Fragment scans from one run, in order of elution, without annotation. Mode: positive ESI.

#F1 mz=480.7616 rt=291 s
TALL, over 40%: [136.077]
MEDIUM, 10 to 40%: [119.052; 169.134; 181.099; 292.132; 421.171; 457.731]
SHORT, up to 10%: [70.068; 86.096; 91.056; 137.077; 147.045; 164.071; 167.084; 227.104; 230.113; 240.099; 258.080; 258.109; 275.103; 287.147; 338.138; 352.665; 388.200; 424.190; 429.221; 436.720; 437.740; 445.239; 445.733; 458.237; 466.248; 467.254; 471.736; 472.232; 479.259]

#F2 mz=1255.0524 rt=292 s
TALL, over 40%: [941.040; 941.541; 942.042]
MEDIUM, 10 to 40%: [292.130; 421.174; 441.310; 730.957; 825.958; 826.460; 883.002; 942.544]
SHORT, up to 10%: [136.077; 181.098; 211.145; 231.172; 275.104; 293.134; 422.177; 442.313; 615.873; 617.296; 672.415; 730.381; 731.385; 731.457; 731.959; 787.402; 795.478; 795.978; 826.961; 882.500; 883.501; 943.046; 1094.679; 1151.701; 1152.703]

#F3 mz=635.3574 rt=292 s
TALL, over 40%: [136.076]
MEDIUM, 10 to 40%: [137.080; 169.134; 181.098; 292.130]
SHORT, up to 10%: [70.067; 86.098; 119.050; 147.046; 182.103; 183.150; 197.131; 202.088; 230.115; 231.171; 241.084; 258.078; 258.110; 264.135; 275.103; 293.134; 421.173; 587.342; 587.846; 612.866; 613.366]

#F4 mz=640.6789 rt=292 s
TALL, over 40%: [136.076]
MEDIUM, 10 to 40%: [147.045; 181.098; 292.132]
SHORT, up to 10%: [86.098; 119.050; 137.078; 169.133; 182.099; 183.152; 197.131; 230.115; 231.171; 258.077; 258.111; 275.104; 293.134; 358.197; 484.247; 493.576; 507.278; 507.766; 526.262; 580.322; 595.325; 612.335]

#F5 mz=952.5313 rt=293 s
TALL, over 40%: [952.531]
SHORT, up to 10%: [86.097; 120.082; 136.078; 181.098; 183.151; 187.144; 211.145; 226.122; 234.113; 245.190; 292.130; 296.164; 354.214; 395.230; 421.175; 455.185; 473.213; 578.281; 578.782; 716.853; 725.861; 726.361; 741.947; 742.448; 775.396; 775.898; 840.922; 841.420; 841.915; 902.488; 903.004; 903.490; 914.445; 914.945; 941.536]

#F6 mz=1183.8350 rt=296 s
TALL, over 40%: [580.758; 677.318; 685.827; 686.331]
MEDIUM, 10 to 40%: [120.080; 226.120; 245.186; 296.159; 354.215; 395.231; 516.730; 524.324; 526.271; 572.243; 572.751; 581.259; 581.764; 629.286; 663.319; 671.835; 673.343; 677.820; 678.312; 686.829; 687.335; 734.353; 798.334; 882.937; 948.965; 949.465; 953.211; 953.544; 1021.988; 1022.495; 1023.003; 1183.831]

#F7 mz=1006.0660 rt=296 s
TALL, over 40%: [120.081; 136.077; 183.149; 226.121; 249.160; 258.110; 277.154; 405.213; 441.312; 534.257; 556.245; 678.040; 678.379; 959.535; 960.036; 997.570; 998.086; 998.582]
MEDIUM, 10 to 40%: [86.097; 129.103; 169.135; 197.130; 211.145; 217.135; 231.170; 245.130; 313.154; 324.231; 406.223; 742.448; 878.478; 939.036; 959.040; 960.537; 1001.076; 1006.068]

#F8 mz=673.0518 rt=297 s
TALL, over 40%: [136.076; 249.161]
MEDIUM, 10 to 40%: [86.098; 101.072; 129.103; 169.134; 197.130; 231.171; 258.110; 277.156; 292.130; 405.215]
SHORT, up to 10%: [110.072; 137.080; 157.135; 181.098; 183.151; 195.077; 223.156; 230.115; 241.084; 250.164; 376.190; 534.257; 587.847]

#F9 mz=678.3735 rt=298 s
TALL, over 40%: [136.076; 249.161]
MEDIUM, 10 to 40%: [86.098; 110.073; 129.103; 169.135; 181.098; 223.155; 251.150; 277.156; 292.128; 376.191; 411.734; 642.431; 678.375]
SHORT, up to 10%: [84.082; 101.070; 137.077; 212.105; 230.113; 231.169; 250.164; 258.109; 288.206; 361.200; 376.695; 379.212; 401.289; 521.932]

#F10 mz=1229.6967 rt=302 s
TALL, over 40%: [86.098; 129.103; 136.076; 169.134; 231.172; 441.310; 530.298; 615.873; 643.381; 681.911; 682.413; 730.955; 731.458; 974.208; 974.543; 1011.903; 1012.238; 1094.675; 1151.626; 1151.697; 1151.957; 1152.292; 1152.623; 1152.704; 1229.694]
MEDIUM, 10 to 40%: [120.082; 197.129; 233.131; 292.130; 731.958; 839.504; 936.847; 973.871; 1095.682; 1108.946; 1152.956]

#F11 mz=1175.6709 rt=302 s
TALL, over 40%: [86.097; 120.082; 136.076; 169.134; 197.130; 231.171; 258.110; 292.131; 315.203; 421.172; 428.288; 441.310; 572.245; 572.744; 615.874; 677.315; 677.821; 730.957; 731.456; 815.790; 864.818; 902.174; 902.510; 902.846; 940.204; 1079.930; 1080.259; 1080.597; 1080.927; 1094.680; 1151.697; 1152.703]
MEDIUM, 10 to 40%: [310.214; 624.409; 815.463; 816.126]

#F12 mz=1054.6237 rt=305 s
TALL, over 40%: [227.176; 292.131; 647.341; 1054.623]
MEDIUM, 10 to 40%: [136.076; 181.098; 199.181; 211.146; 231.171; 258.110; 390.241; 405.215; 407.267; 421.173; 428.216; 441.308; 518.300; 534.257; 619.347; 648.346; 843.461; 939.041; 939.540; 956.546; 995.580]
SHORT, up to 10%: [86.098; 157.133; 183.150; 228.180; 324.231; 442.310; 519.297; 730.956; 882.502; 940.049; 996.085]

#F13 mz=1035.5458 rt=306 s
TALL, over 40%: [323.173; 392.195; 640.369]
MEDIUM, 10 to 40%: [120.082; 187.107; 212.141; 226.120; 231.172; 278.152; 296.162; 313.152; 367.236; 393.197; 395.229; 410.205; 491.262; 492.267; 509.275; 526.271; 543.315; 641.374; 673.340; 809.378; 922.465; 942.491; 942.826; 943.161]
SHORT, up to 10%: [159.114; 295.142; 295.178; 377.217; 382.211; 463.268; 481.279; 527.278; 787.436]

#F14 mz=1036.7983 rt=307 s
TALL, over 40%: [120.082; 323.173; 392.195; 640.369]
MEDIUM, 10 to 40%: [159.113; 195.113; 226.119; 231.171; 278.151; 295.141; 296.161; 393.197; 395.229; 410.204; 491.262; 509.277; 526.272; 543.316; 641.370; 673.340; 787.437; 809.380; 922.466; 942.490; 942.825; 943.161]
SHORT, up to 10%: [187.109; 212.140; 295.178; 313.151; 324.175; 367.236; 377.219; 382.211; 394.208; 674.341]

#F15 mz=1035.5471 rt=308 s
TALL, over 40%: [120.081; 323.173; 392.194; 640.369]
MEDIUM, 10 to 40%: [212.141; 226.119; 231.172; 278.152; 295.141; 296.162; 313.153; 367.233; 377.220; 393.198; 395.231; 410.207; 463.270; 491.263; 509.270; 526.275; 543.315; 641.372; 673.345; 787.439; 809.385; 922.467; 923.471; 942.491; 942.828; 943.162]
SHORT, up to 10%: [101.072; 104.054; 187.108; 245.129; 354.217; 481.277]

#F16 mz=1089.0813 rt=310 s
TALL, over 40%: [392.194; 640.369]
MEDIUM, 10 to 40%: [120.081; 159.115; 187.144; 212.141; 215.140; 226.119; 231.172; 278.150; 296.162; 323.174; 393.196; 394.210; 395.231; 410.204; 491.263; 492.262; 509.275; 526.272; 543.315; 641.371; 673.337]
SHORT, up to 10%: [70.067; 295.143; 313.152; 324.177; 367.234; 411.209; 431.219; 463.269; 481.279; 527.281; 787.438; 1014.206; 1014.547]

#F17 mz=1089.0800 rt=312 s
TALL, over 40%: [323.173; 392.195; 640.368]
MEDIUM, 10 to 40%: [120.082; 159.113; 187.109; 187.145; 212.141; 215.140; 226.120; 231.172; 295.140; 296.162; 367.235; 393.199; 395.230; 410.206; 491.263; 509.275; 526.272; 543.319; 641.371; 673.340]
SHORT, up to 10%: [70.067; 136.078; 211.145; 278.152; 295.177; 324.179; 492.267; 527.283; 642.374; 674.348; 787.436; 1014.199; 1014.541]

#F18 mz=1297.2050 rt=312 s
TALL, over 40%: [395.231; 441.309; 572.244; 580.758; 677.315; 677.817; 685.828; 686.326; 730.956; 731.460; 1151.699; 1152.701]
MEDIUM, 10 to 40%: [169.133; 197.130; 211.144; 231.172; 526.271; 572.748; 573.253; 581.258; 615.872; 663.823; 673.339; 678.316; 686.828; 731.961; 781.306; 874.419; 940.452; 1013.487; 1013.982; 1021.991; 1022.491; 1022.990; 1094.680; 1153.705]

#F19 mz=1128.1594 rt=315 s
TALL, over 40%: [1128.160]
MEDIUM, 10 to 40%: [233.166; 261.161; 292.130; 374.246; 421.174; 441.310; 537.309; 665.368; 794.411; 795.416]
SHORT, up to 10%: [136.076; 211.145; 258.110; 262.164; 324.229; 375.249; 405.215; 442.313; 509.314; 534.258; 666.369; 681.327; 766.416; 898.553; 941.541; 990.533; 1012.577; 1013.077; 1013.578; 1069.119; 1069.620; 1070.120; 1094.679; 1103.619; 1104.621]

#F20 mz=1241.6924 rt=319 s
TALL, over 40%: [261.124; 441.309; 649.322; 649.827; 730.956; 731.458; 734.377; 734.878; 807.913; 808.413; 864.451; 864.954; 865.453; 920.995; 921.498; 1131.080; 1131.575; 1132.078; 1151.699; 1152.700; 1241.687]
MEDIUM, 10 to 40%: [183.149; 211.146; 231.171; 268.167; 613.806; 615.872; 722.857; 723.358; 779.401; 808.916; 898.557; 921.998; 1046.531; 1067.057; 1094.678]

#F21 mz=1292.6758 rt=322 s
TALL, over 40%: [640.367]
MEDIUM, 10 to 40%: [120.082; 136.075; 169.133; 197.128; 216.098; 217.134; 226.119; 226.157; 231.172; 233.097; 245.130; 261.091; 323.172; 328.171; 392.194; 395.232; 410.205; 441.306; 491.261; 509.272; 526.269; 543.316; 615.873; 641.370; 673.340; 677.311; 714.386; 730.962; 731.456; 787.430; 893.425; 1094.671; 1151.698; 1152.699; 1218.600]

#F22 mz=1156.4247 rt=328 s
TALL, over 40%: [120.082; 136.076; 169.136; 185.092; 197.130; 217.135; 226.156; 231.171; 233.097; 245.129; 261.091; 367.237; 395.232; 441.310; 673.340; 714.384; 730.956; 731.457; 1094.675; 1151.700; 1152.693]
MEDIUM, 10 to 40%: [86.098; 181.098; 183.150; 211.145; 216.098; 310.215; 328.168; 346.179; 354.217; 421.174; 479.757; 526.270; 610.297; 958.509; 1095.683]

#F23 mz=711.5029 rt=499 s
TALL, over 40%: [367.247]
MEDIUM, 10 to 40%: [184.075; 368.250]
SHORT, up to 10%: [185.078; 369.248]

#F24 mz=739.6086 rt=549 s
TALL, over 40%: [381.299; 603.538]
MEDIUM, 10 to 40%: [382.304]
SHORT, up to 10%: [109.102; 111.118; 135.117; 164.011; 184.073; 247.240; 265.252; 308.293; 339.289; 383.306; 599.506; 600.505; 601.519; 604.534]

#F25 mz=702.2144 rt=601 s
TALL, over 40%: [184.074; 299.061; 355.071; 359.030]
MEDIUM, 10 to 40%: [149.047; 223.065; 225.046; 281.048; 285.010; 286.010; 297.080; 300.065; 301.063; 339.290; 356.069; 357.069; 371.101; 429.088; 445.124]
SHORT, up to 10%: [73.046; 167.054; 207.033; 224.062; 266.999; 287.011; 340.299; 341.020; 358.070; 360.031; 361.028; 372.099; 373.092; 430.091; 431.093; 446.113; 561.524]

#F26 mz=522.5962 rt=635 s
TALL, over 40%: [522.597]
MEDIUM, 10 to 40%: [190.902]
SHORT, up to 10%: [381.331]

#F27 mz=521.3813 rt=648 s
TALL, over 40%: [521.379]
MEDIUM, 10 to 40%: [155.146; 298.352; 299.223; 327.257; 411.345; 433.332]

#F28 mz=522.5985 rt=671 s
TALL, over 40%: [522.598]

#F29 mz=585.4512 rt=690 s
TALL, over 40%: [585.449]
SHORT, up to 10%: [529.386]

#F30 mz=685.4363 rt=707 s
TALL, over 40%: [685.437]

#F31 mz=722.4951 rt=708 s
TALL, over 40%: [685.437]
MEDIUM, 10 to 40%: [495.268; 551.329; 552.330; 607.392; 608.394; 663.455; 686.440]
SHORT, up to 10%: [439.203; 496.270; 553.338; 609.397; 664.458; 665.460]

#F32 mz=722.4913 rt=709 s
TALL, over 40%: [685.436]
MEDIUM, 10 to 40%: [495.268; 551.329; 552.332; 607.391; 608.396; 663.455; 664.458; 686.439]
SHORT, up to 10%: [439.203; 496.270]

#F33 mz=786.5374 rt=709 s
TALL, over 40%: [124.088]
MEDIUM, 10 to 40%: [123.092; 125.085; 551.329; 607.394; 663.458]
SHORT, up to 10%: [122.073; 126.072; 184.073; 495.263; 496.280; 608.395]

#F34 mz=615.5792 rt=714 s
TALL, over 40%: [615.581]
SHORT, up to 10%: [612.618]

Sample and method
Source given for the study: food metagenome
Acquired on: maXis
Extract: ethanol-water (19:1)
Material: squaqquerello cheese
Method: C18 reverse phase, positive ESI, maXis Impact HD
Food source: complex
Project: GFOP - Food - Italy - Italy plate2
Keywords: food, Italy
